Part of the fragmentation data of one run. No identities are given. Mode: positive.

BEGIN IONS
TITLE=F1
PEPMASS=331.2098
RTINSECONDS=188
105.0334 2
125.0979 2
145.0715 3
149.0606 56
150.0610 6
161.1306 3
222.9423 2
229.0707 2
235.1320 2
262.0463 2
278.0317 3
287.0792 2
288.1117 2
289.0181 2
303.0674 2
322.0895 2
327.1315 2
329.1932 9
331.2101 100
END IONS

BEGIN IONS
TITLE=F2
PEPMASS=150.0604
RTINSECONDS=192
77.0368 16
104.0093 25
105.0343 100
123.0807 16
130.9600 35
132.0085 32
134.9805 31
150.0611 94
END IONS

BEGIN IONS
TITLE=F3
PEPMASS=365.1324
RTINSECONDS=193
80.9480 4
123.0672 3
175.0298 3
176.0276 3
181.1048 4
208.0686 5
218.0282 5
224.8781 3
240.8814 3
248.0979 4
250.0214 3
270.1016 5
279.1592 5
281.0549 3
294.0176 4
304.9594 3
311.6626 3
314.1096 3
316.8557 3
318.1761 3
320.0506 3
330.4103 3
335.0652 5
341.2468 4
345.2001 3
363.1392 3
363.2427 4
365.1356 100
END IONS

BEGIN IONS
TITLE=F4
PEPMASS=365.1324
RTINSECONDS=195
95.0606 4
109.0657 4
123.0804 6
131.0863 4
133.9715 4
139.0030 6
150.0699 7
179.0001 4
180.9858 4
227.9285 4
237.1135 5
242.1576 5
243.0957 4
246.0771 4
261.0638 6
290.0822 6
294.9045 5
303.1074 5
304.0442 4
335.1965 4
338.9008 5
339.2215 6
345.2140 4
350.2385 6
351.2898 9
355.1062 4
362.8007 4
365.1352 100
END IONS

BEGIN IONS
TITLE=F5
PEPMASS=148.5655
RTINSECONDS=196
84.9615 14
104.0115 12
104.0445 15
105.0327 100
122.0178 15
126.9939 12
132.0064 13
132.1048 20
END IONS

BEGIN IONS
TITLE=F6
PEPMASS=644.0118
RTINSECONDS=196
134.9431 7
167.0110 7
200.0856 8
201.1200 9
221.1151 8
224.0649 9
241.1647 11
242.9451 8
286.0560 7
329.0195 8
331.2191 7
356.9405 9
365.1317 7
395.0677 7
410.9461 7
444.0000 7
444.9393 9
486.6589 11
512.8569 7
537.1782 7
549.4344 9
553.6759 8
565.1571 7
598.1440 7
626.6578 8
640.9962 16
642.0009 7
644.0139 100
END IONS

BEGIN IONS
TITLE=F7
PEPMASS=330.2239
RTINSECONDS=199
83.0895 11
84.0336 8
85.1015 9
90.0591 13
105.0373 10
141.1318 9
143.9863 11
149.0574 100
149.1359 5
149.8950 6
150.0636 7
168.0401 9
184.9678 6
197.0101 9
212.0952 9
225.0726 8
238.0499 6
246.9159 6
248.9333 8
253.1143 9
255.1225 5
275.1949 8
288.1326 6
293.0186 12
301.1209 11
304.1963 6
END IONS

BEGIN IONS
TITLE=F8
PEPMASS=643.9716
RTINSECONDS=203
147.0284 38
175.1241 58
193.0475 42
199.9881 38
203.1811 47
270.9633 38
294.0439 55
299.1382 45
329.1631 42
337.1006 38
397.4835 49
409.1671 49
450.1635 40
451.1995 53
451.9213 44
493.0271 49
517.1302 55
529.5120 47
555.7656 65
562.4994 45
578.7433 58
582.4933 55
586.9451 44
602.0240 40
614.2935 40
640.2104 42
640.9865 100
641.3531 49
END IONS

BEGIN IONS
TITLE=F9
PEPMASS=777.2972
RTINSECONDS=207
112.9888 7
174.1112 6
227.1015 6
284.1326 6
293.0884 6
316.9220 6
346.0517 8
359.3115 8
388.7859 11
390.9442 8
406.1959 6
409.0767 6
415.1240 6
436.2820 7
442.0977 6
463.1841 100
464.1859 22
555.1479 7
556.7620 7
588.5657 10
619.8844 8
622.0648 7
671.0131 6
686.4357 6
688.2641 6
697.6172 7
707.3353 8
729.2633 6
END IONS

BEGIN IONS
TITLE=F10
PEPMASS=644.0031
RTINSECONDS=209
145.0403 42
187.1083 50
215.0228 38
287.9415 48
313.1618 100
321.0746 44
335.1863 48
340.9391 76
348.8839 52
349.1813 42
359.0208 50
359.8961 54
362.0145 52
363.1157 48
418.2170 48
427.1714 38
428.4108 50
430.2089 72
439.1436 38
471.1663 52
492.2473 70
495.1834 48
544.9764 46
547.6850 60
556.0298 46
568.0263 76
584.4169 52
618.4133 48
END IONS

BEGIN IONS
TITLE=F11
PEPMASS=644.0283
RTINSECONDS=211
135.0012 43
241.0351 83
276.0864 40
279.0341 100
294.9750 43
310.9105 49
319.2454 79
337.0475 51
368.9956 60
420.1266 51
428.0215 49
432.8453 81
437.9568 40
453.1167 53
463.0945 45
468.6917 51
482.9481 57
498.9457 51
506.8619 45
534.0648 60
585.8909 55
598.3472 47
598.9432 53
602.1138 66
603.0336 53
615.3721 72
626.3692 43
641.0015 55
END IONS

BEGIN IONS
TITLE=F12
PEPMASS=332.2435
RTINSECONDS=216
86.0953 7
105.0308 9
107.0534 6
144.1020 4
149.0609 100
149.1142 7
150.0628 18
152.0738 5
152.0987 5
168.0367 5
168.1037 7
185.0714 7
190.0971 9
221.1310 7
223.1243 8
228.9822 5
255.1564 6
257.1013 5
263.0138 6
270.0971 4
273.0439 4
280.9889 7
283.0973 7
291.0321 5
292.9537 9
302.1102 7
313.1534 5
330.1481 5
END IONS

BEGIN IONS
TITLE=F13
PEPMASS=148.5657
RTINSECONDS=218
105.0324 100
122.0147 17
130.0801 22
132.0612 19
END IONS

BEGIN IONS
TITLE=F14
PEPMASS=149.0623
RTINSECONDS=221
105.0350 26
122.0177 4
126.9692 5
130.0070 4
130.0505 3
130.0874 9
137.0549 5
149.0593 100
END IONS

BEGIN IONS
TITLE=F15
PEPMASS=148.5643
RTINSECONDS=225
105.0335 100
130.0923 14
END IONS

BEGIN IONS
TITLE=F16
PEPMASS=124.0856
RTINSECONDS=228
84.9609 7
119.0084 7
124.0863 100
END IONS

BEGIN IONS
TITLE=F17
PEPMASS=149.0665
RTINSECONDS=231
105.0358 100
106.0481 19
131.0926 14
132.0048 36
139.0139 18
END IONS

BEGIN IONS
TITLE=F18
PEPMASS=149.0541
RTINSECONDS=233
80.9480 21
103.0574 22
105.0341 100
121.0800 38
121.9904 26
128.0246 43
138.0015 39
143.0305 35
END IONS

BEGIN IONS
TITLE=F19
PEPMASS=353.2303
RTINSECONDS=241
84.0802 4
99.1154 4
135.1123 3
147.1099 5
149.0316 9
155.1021 3
168.9953 3
169.9756 5
183.0531 4
215.1790 6
233.0837 4
233.1568 5
241.9823 7
249.1115 3
261.0979 5
266.1835 5
267.0613 3
269.1045 4
282.8558 3
284.1691 4
297.0299 3
299.0037 6
321.2447 5
330.8834 4
332.2298 4
336.2561 4
351.2113 3
353.2295 100
END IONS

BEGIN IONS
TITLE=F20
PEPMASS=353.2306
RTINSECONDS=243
99.0442 5
114.0719 7
135.1156 4
147.0002 4
170.0404 5
175.0740 4
179.0170 5
186.9770 6
187.1469 5
191.1410 5
211.0423 4
215.0233 6
236.0013 4
236.8774 4
247.9362 4
248.0209 4
252.8867 4
259.9846 5
305.1122 8
313.2959 6
317.7097 5
324.9471 4
328.9877 4
331.1935 5
343.2170 4
350.0050 4
351.1797 10
353.2340 100
END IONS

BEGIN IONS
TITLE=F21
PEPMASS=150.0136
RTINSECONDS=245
105.0243 62
107.0438 32
123.1149 55
125.0331 49
137.0327 53
140.0289 47
146.0304 45
148.0879 60
150.0120 100
END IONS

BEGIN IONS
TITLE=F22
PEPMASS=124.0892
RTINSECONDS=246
83.9709 7
84.9597 17
96.0556 6
110.0383 9
124.0867 100
END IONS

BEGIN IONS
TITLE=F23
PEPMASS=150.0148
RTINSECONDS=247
77.0381 22
105.0326 85
105.1360 11
132.0061 26
137.0270 21
140.0318 21
150.0123 100
END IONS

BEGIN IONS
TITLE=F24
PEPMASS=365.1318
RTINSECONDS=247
95.0824 7
99.9867 13
104.0724 9
116.9814 4
145.0244 4
153.0530 11
165.0529 7
174.0472 7
179.0665 5
192.0693 10
200.9320 5
204.8904 6
222.9040 5
233.0535 6
242.0413 6
251.1598 6
254.1003 4
261.1754 4
264.9982 11
286.1299 4
293.1721 6
303.1158 7
314.9845 5
319.6792 7
319.9617 7
339.1978 6
355.6808 6
365.1367 100
END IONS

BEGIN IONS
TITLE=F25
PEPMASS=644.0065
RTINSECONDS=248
82.9420 8
110.0643 7
143.0019 6
154.0983 10
182.0756 6
204.9809 9
244.8849 6
264.9560 7
296.9489 10
301.1169 7
303.1100 7
313.2010 10
347.1488 6
365.1384 6
385.1673 7
435.0070 8
446.5287 12
448.8950 6
487.1421 10
534.9534 9
535.0390 6
554.9898 7
555.7159 7
567.0082 8
601.0081 6
621.9338 6
631.0251 12
644.0082 100
END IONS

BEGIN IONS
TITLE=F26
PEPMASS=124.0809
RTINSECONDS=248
83.0628 100
END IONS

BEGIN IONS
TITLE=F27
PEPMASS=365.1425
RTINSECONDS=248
161.0602 68
169.0444 59
170.0753 46
217.0604 63
236.0264 46
247.0849 51
251.0896 59
262.8846 54
264.1988 63
274.9748 51
275.1068 56
283.2079 80
291.1565 46
303.1552 73
320.9903 73
327.2151 66
342.3374 68
346.0203 49
351.2354 71
355.2389 100
363.1670 98
END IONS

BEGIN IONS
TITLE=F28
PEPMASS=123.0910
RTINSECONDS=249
80.9844 100
101.0294 97
END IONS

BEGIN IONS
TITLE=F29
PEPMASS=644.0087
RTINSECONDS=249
98.9905 69
99.9864 57
172.1226 67
177.0551 83
201.1033 86
227.1271 55
233.1508 81
271.9916 62
287.9598 69
313.9146 81
325.1622 55
329.1234 57
365.0874 50
365.1413 90
379.2935 59
433.0508 55
465.8733 71
489.2539 100
496.9224 57
530.4289 57
531.6196 62
562.9117 57
577.6140 64
583.2189 57
607.3285 55
610.3269 52
629.3471 55
641.0032 69
END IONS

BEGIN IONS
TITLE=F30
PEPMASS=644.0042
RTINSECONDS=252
86.0934 82
111.0773 69
132.9860 82
146.9737 62
159.0110 67
189.0793 82
211.9371 87
217.1152 62
255.9914 72
267.1224 90
281.1365 64
283.8991 100
306.9989 72
310.9155 97
332.2017 79
344.1068 77
346.8697 62
394.0057 90
437.2344 77
452.9054 62
466.1945 69
511.5408 72
538.9622 74
558.0088 62
610.5687 72
618.9268 69
623.0055 62
642.0232 72
END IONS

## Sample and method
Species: Homo sapiens
Instrument: impact
Material: feces
Clinical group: healthy
Time: day 18
Extract: ethanol-water (9:1)
Method: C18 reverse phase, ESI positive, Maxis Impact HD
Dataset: Malawi Legume Study
Tags: Stool, metabolomics
Repository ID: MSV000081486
